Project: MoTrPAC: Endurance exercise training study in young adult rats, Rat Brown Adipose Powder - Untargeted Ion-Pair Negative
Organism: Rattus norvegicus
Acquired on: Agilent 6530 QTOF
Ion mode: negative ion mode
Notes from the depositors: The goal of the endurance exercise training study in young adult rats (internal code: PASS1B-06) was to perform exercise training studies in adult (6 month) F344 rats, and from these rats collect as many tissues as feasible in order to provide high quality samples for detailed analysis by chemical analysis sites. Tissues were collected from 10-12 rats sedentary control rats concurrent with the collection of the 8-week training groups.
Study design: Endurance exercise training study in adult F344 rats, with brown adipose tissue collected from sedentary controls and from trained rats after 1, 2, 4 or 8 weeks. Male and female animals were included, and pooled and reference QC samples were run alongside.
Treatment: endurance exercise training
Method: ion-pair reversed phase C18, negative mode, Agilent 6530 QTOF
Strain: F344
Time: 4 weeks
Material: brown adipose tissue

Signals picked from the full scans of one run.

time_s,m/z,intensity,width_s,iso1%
938,407.258,2.2e3,5,-
938,551.273,2.0e3,5,-
939,656.315,8.6e3,7,33
939,717.233,4.6e3,7,31
939,632.258,4.5e3,6,29
939,650.368,2.9e3,12,40
939,972.168,2.2e3,6,-
940,788.583,6.7e3,4,53
940,547.278,6.4e3,6,30
940,826.270,6.3e3,8,40
940,443.240,6.0e3,6,29
940,741.291,5.2e3,6,-
940,911.246,5.0e3,6,33
940,996.224,4.0e3,7,-
940,1081.202,3.3e3,6,39
940,887.190,2.8e3,7,-
940,1166.181,2.5e3,6,41
940,653.341,1.8e3,6,-
941,299.259,9.1e3,5,20
941,446.214,7.9e3,6,24
941,461.144,6.7e3,6,25
941,241.217,6.2e3,6,24
941,680.297,5.7e3,5,40
941,449.188,5.0e3,6,-
941,544.283,4.2e3,34,-
941,774.565,4.0e3,5,46
941,666.432,3.4e3,4,-
941,663.458,3.4e3,4,59
941,609.527,3.4e3,6,-
941,883.676,3.1e3,4,-
941,765.274,2.9e3,5,-
941,850.251,2.0e3,5,-
942,868.063,2.4e3,21,-
942,564.366,2.1e3,5,-
942,458.169,2.0e3,5,-
943,486.877,9.8e3,22,-
943,656.831,9.5e3,22,-
943,741.809,9.3e3,21,-
943,911.765,8.2e3,21,-
943,996.741,7.1e3,11,-
943,231.944,3.8e3,24,-
943,567.341,3.6e3,7,-
943,723.419,2.8e3,6,-
943,953.040,2.3e3,7,-
943,1038.018,2.0e3,13,-
944,401.899,7.7e3,22,-
944,1081.718,6.6e3,9,-
944,316.921,4.2e3,21,-
944,550.332,3.2e3,7,45
944,402.298,3.1e3,37,-
944,416.285,2.4e3,6,-
944,494.327,2.0e3,14,-
944,642.373,1.9e3,5,-
945,650.265,4.1e3,5,22
945,384.312,3.4e3,5,33
945,905.197,2.7e3,3,-
945,735.242,2.4e3,7,35
945,597.353,2.3e3,12,47
946,543.342,9.7e3,7,34
946,414.227,7.1e3,5,26
946,411.253,6.9e3,4,19
946,565.287,6.0e3,6,24
946,852.612,4.5e3,4,-
946,540.367,4.2e3,6,37
946,706.312,2.6e3,6,-
947,1108.715,7.7e3,5,64
947,667.356,6.0e3,6,-
947,664.383,5.3e3,6,42
947,1193.693,4.2e3,6,76
947,450.300,3.0e3,6,-
947,805.443,2.7e3,4,-
948,1095.218,9.0e3,9,36
948,1180.196,6.8e3,9,40
948,1051.515,1.9e3,4,65
949,495.300,2.0e3,31,-
950,415.307,7.9e3,5,-
950,267.233,6.3e3,7,28
950,130.944,4.6e3,39,-
950,867.534,1.9e3,16,-
951,974.384,5.8e3,5,47
951,390.309,3.8e3,11,-
951,1059.362,3.6e3,5,61
951,410.162,2.9e3,32,-
951,613.337,2.6e3,5,-
951,1144.337,1.9e3,5,-
952,826.787,8.8e3,20,-
952,602.349,6.4e3,6,-
952,611.373,5.6e3,8,33
952,596.357,5.1e3,6,-
952,1166.696,4.9e3,9,-
952,603.345,2.6e3,5,-
952,566.102,2.3e3,6,-
952,506.329,2.1e3,5,-
952,608.393,1.9e3,5,-
952,736.056,1.8e3,20,-
953,610.373,8.7e3,7,-
953,712.440,3.4e3,6,39
953,755.444,3.4e3,6,-
953,701.399,3.3e3,6,47
953,695.350,2.9e3,6,49
